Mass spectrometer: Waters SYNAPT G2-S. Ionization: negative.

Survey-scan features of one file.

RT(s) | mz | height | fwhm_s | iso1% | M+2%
718 | 233.970 | 2.2e2 | 125 | - | -
718 | 149.993 | 2.0e2 | 60 | - | -
718 | 690.672 | 2.0e2 | 32 | - | -
718 | 410.307 | 2.0e2 | 32 | - | -
718 | 816.612 | 1.6e2 | 28 | - | -
722 | 702.695 | 5.5e2 | 137 | - | -
722 | 340.858 | 4.5e2 | 56 | - | -
722 | 844.610 | 4.2e2 | 165 | - | -
722 | 356.831 | 3.5e2 | 178 | - | -
722 | 794.677 | 3.1e2 | 33 | - | -
722 | 800.635 | 3.0e2 | 97 | - | -
722 | 762.653 | 2.6e2 | 85 | - | -
722 | 533.783 | 2.6e2 | 68 | - | -
722 | 721.758 | 2.5e2 | 25 | - | -
722 | 732.646 | 1.9e2 | 45 | - | -
722 | 414.852 | 1.8e2 | 20 | - | -
722 | 323.163 | 1.7e2 | 45 | - | -
726 | 840.663 | 4.7e2 | 43 | - | -
726 | 685.729 | 3.0e2 | 73 | - | -
726 | 789.749 | 2.7e2 | 126 | - | -
726 | 842.683 | 2.7e2 | 73 | - | -
726 | 785.660 | 2.1e2 | 28 | - | -
731 | 282.902 | 6.9e2 | 98 | - | -
731 | 618.734 | 5.7e2 | 85 | - | -
731 | 841.680 | 3.0e2 | 85 | - | -
731 | 470.884 | 2.1e2 | 40 | - | -
731 | 136.039 | 2.0e2 | 85 | - | -
734 | 213.012 | 7.2e2 | 70 | - | -
734 | 760.655 | 6.2e2 | 48 | - | -
734 | 351.215 | 5.1e2 | 45 | - | -
734 | 772.678 | 3.6e2 | 56 | - | -
734 | 802.628 | 3.5e2 | 28 | - | -
734 | 196.022 | 3.3e2 | 28 | - | -
734 | 145.928 | 2.9e2 | 56 | - | -
734 | 808.722 | 2.7e2 | 121 | - | -
734 | 186.916 | 2.6e2 | 56 | - | -
734 | 491.349 | 2.6e2 | 61 | - | -
734 | 330.894 | 1.9e2 | 68 | - | -
734 | 678.695 | 1.8e2 | 48 | - | -
739 | 768.681 | 1.4e3 | 181 | - | -
